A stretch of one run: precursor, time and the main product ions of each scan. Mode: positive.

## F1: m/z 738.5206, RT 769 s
strong (>30%): 738.5190
medium (5-30%): 399.2145 401.2303 403.2444 429.2607
weak (<5%): 197.0779 207.0980 309.2810 385.2358 402.2331 427.2423 427.2846 428.2840 430.2663 453.3010 455.3127 457.2842 703.4932 735.4959 735.5742 736.5164 736.5698

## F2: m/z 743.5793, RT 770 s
strong (>30%): 401.2315 403.2464 741.5652 743.5798
medium (5-30%): 283.2650 399.2105 400.2175 402.2411 404.2476 429.2612 430.2737 431.2792 457.2945 739.5188 740.0259 740.5483
weak (<5%): 391.2461 405.2479 459.3094 501.4317 583.4738 741.0259

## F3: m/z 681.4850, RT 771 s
strong (>30%): 681.4846
medium (5-30%): 343.2262 617.5126
weak (<5%): 111.0803 193.0854 209.0766 223.0951 281.1403 283.2632 315.1584 316.1631 329.2071 344.2295 345.2045 359.2219 365.2100 366.2150 373.2352 397.2811 678.5253 679.4785 679.5568

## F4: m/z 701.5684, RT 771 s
strong (>30%): 361.2366 699.5548 701.5679
medium (5-30%): 283.2638 317.1750 359.2193 360.2230 362.2399 373.2357 387.2498 415.2860 416.2862 631.4760 698.5455
weak (<5%): 318.1807 333.2009 347.2221 363.2373 375.2466 403.2436 417.2779 431.2817

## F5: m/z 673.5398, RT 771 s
strong (>30%): 345.2397 347.2213 671.5537 673.5348
medium (5-30%): 233.0747 319.1891 329.2143 331.1911 333.2008 346.2431 348.2262 361.2361 365.2144 387.2488 389.2676 631.4710 632.4728 670.5326
weak (<5%): 317.1781 331.2271 349.2214 671.3720

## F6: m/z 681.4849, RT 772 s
strong (>30%): 681.4865
medium (5-30%): 343.2248
weak (<5%): 209.0794 283.2649 315.1567 316.1627 327.1962 329.2099 344.2328 345.2045 359.2173 366.2105 369.2384 371.2211 395.2566 397.2719 399.2877 617.5161 678.4406 678.5218 679.4695 679.5587

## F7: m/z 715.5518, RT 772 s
strong (>30%): 403.2479 431.2794 713.5413 715.5488
medium (5-30%): 347.2238 359.2183 389.2357 404.2531 429.2604 432.2827 644.5353 712.5596
weak (<5%): 349.1982 363.2120 373.2390 401.2353 405.2577 645.5328 681.4867 681.9881 713.3716 713.6388

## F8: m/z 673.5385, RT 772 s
strong (>30%): 345.2401 347.2209 671.5574 673.5361
medium (5-30%): 233.0789 319.1924 331.1918 333.2063 345.2018 346.2460 348.2249 361.2391 365.2101 389.2675 631.4681
weak (<5%): 317.1732 329.2090 331.2288 359.2538 363.2121 390.2697 670.5609

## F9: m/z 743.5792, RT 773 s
strong (>30%): 401.2308 403.2473 741.5670 743.5802
medium (5-30%): 391.2456 399.2137 400.2185 402.2375 404.2532 429.2638 431.2733 739.5368 740.0179 740.5531
weak (<5%): 237.1114 377.2334 385.2344 389.2336 432.2753 559.4883 609.4940 741.0289

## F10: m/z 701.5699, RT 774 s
strong (>30%): 359.2218 361.2372 415.2855 699.5593 701.5706
medium (5-30%): 283.2647 317.1747 360.2245 362.2412 363.2267 373.2372 387.2540 416.2888 631.4725
weak (<5%): 123.0426 233.0763 333.2033 345.2038 347.2231 389.2759 417.2823 698.5447

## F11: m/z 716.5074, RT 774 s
strong (>30%): 431.2792 716.5079
medium (5-30%): 373.2372 403.2486 429.2667 432.2818 681.4834 713.5371 714.5662
weak (<5%): 349.1954 359.2231 363.2180 389.2303 404.2479 433.2869 645.5369 681.9891 682.4918 713.3521 713.4575 713.6469 714.4877

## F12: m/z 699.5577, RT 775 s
strong (>30%): 361.2378 415.2844 699.5579
medium (5-30%): 123.0445 317.1736 318.1778 357.2019 359.2238 360.2250 362.2400 363.2210 416.2882 697.5428
weak (<5%): 283.2688 347.2188 373.2359 385.2436 389.2331 413.2702 631.4637 695.9964 696.5207

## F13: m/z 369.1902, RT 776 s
strong (>30%): 123.0434 135.0809 179.0724 181.0861 183.0610 197.0794 221.1123 237.1121 255.1234 295.1513 309.1327 309.2837 311.2959 369.1909

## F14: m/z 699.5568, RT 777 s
strong (>30%): 359.2202 361.2390 415.2848 699.5557
medium (5-30%): 317.1754 347.2155 360.2228 362.2384 385.2375 387.2542 413.2641 416.2877 696.0007 696.5057 697.5430
weak (<5%): 197.0809 223.0948 318.1843 345.2028 357.2055 363.2238 697.4068

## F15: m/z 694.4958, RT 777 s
strong (>30%): 694.4945
medium (5-30%): 415.2840 691.5625
weak (<5%): 123.0433 221.1180 309.2855 317.1750 345.2162 351.1814 357.2041 359.2249 385.2380 411.2584 413.2688 659.4744 659.9755 660.4724 691.3876 691.4677 691.5176 692.5015 692.5621

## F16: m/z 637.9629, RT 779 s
strong (>30%): 637.9628
medium (5-30%): 283.1679 283.2638 311.2027
weak (<5%): 123.0439 177.0927 181.0830 207.1014 223.0972 255.1146 284.2704 301.1744 311.2957 312.2013 312.3003 327.1960 569.4602 634.5175 635.3683 635.4517 635.5527 636.4368

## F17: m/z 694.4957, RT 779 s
strong (>30%): 694.4955
medium (5-30%): 415.2839 659.4706 691.4929
weak (<5%): 293.1331 309.2820 317.1699 337.2005 355.2292 357.2064 359.2187 367.2256 369.2696 385.2367 387.2531 413.3043 659.9839 691.3754 691.5591 691.6080 692.4741 692.5602

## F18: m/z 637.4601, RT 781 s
strong (>30%): 637.4613
weak (<5%): 163.0754 193.0840 217.1029 219.1380 237.1080 283.1685 283.2651 284.2678 311.1985 311.2928 312.2044 312.2936 327.1964 343.2354 513.2582 569.4575 634.4045 634.5120 635.4225 635.5204

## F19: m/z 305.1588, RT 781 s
strong (>30%): 305.1579
medium (5-30%): 303.1442
weak (<5%): 212.2363 251.0902

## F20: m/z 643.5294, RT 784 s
strong (>30%): 331.2263 643.5298
medium (5-30%): 291.1947 332.2308 641.5144
weak (<5%): 181.0804 193.0827 197.0763 221.0763 261.1448 285.1819 303.1928 319.1894 327.1924 328.1954 329.2108 333.2337 343.2247 640.4202 640.4900 641.3401 641.4143

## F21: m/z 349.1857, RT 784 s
strong (>30%): 349.1846
medium (5-30%): 347.1723
weak (<5%): 235.0951 293.1759

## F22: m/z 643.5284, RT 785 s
strong (>30%): 331.2256 643.5301
medium (5-30%): 332.2283
weak (<5%): 93.0705 123.0406 263.1639 264.2682 277.1790 291.1971 293.1768 301.1807 303.1957 307.1895 311.1426 319.1916 327.2126 329.2165 333.2306 640.4946 641.3475 641.5059 641.5426

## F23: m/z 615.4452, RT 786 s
strong (>30%): 615.4428
medium (5-30%): 181.0823 305.2101 613.3366
weak (<5%): 123.0430 139.0745 195.0983 197.0795 217.1064 237.1116 613.4694 613.5213

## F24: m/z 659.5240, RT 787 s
strong (>30%): 347.2205
medium (5-30%): 345.2015 348.2250 523.4700 657.5344 659.5234
weak (<5%): 111.1178 264.2702 268.2648 282.2799 319.1891 320.1938 329.2476 343.2249 344.2336 349.2262 522.5254 638.6124 639.6170 656.5298 656.6078 657.3711

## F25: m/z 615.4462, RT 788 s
strong (>30%): 615.4456
medium (5-30%): 123.0415 216.9211 226.9552 236.2423 305.2069 546.2566 613.3440
weak (<5%): 167.9801 218.9223 221.1178 243.1377 283.2719 333.1758 547.2613 548.2628

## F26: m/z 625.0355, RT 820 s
strong (>30%): 622.0287
medium (5-30%): 540.0058 623.0316
weak (<5%): 331.9537 393.9709 413.9766 415.9719 455.9869 475.9939 477.9897 541.0085 558.0170

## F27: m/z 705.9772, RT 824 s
strong (>30%): 644.0118 705.9789
medium (5-30%): 582.0227 602.0200 622.0195 645.0097
weak (<5%): 685.9711

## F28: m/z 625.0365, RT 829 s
strong (>30%): 622.0286
medium (5-30%): 540.0063 623.0313
weak (<5%): 331.9547 393.9712 413.9770 415.9734 455.9879 475.9937 477.9899 541.0086 558.0167

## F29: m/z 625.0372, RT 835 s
strong (>30%): 622.0286
medium (5-30%): 540.0060 623.0316
weak (<5%): 331.9547 393.9705 413.9769 415.9730 455.9874 475.9934 477.9894 541.0077 558.0168

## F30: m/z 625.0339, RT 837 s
strong (>30%): 622.0284
medium (5-30%): 540.0062 623.0316
weak (<5%): 331.9534 393.9708 413.9776 415.9727 455.9877 475.9942 477.9895 541.0087 558.0164

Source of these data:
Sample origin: Homo sapiens
Instrument: maXis
Study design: Human fecal samples analysed by untargeted LC-MS metabolomics.
Preparation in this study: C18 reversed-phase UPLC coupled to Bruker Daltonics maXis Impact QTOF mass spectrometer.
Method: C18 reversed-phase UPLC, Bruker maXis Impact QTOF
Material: feces
Title: ONR - Human- QTOF
Accession: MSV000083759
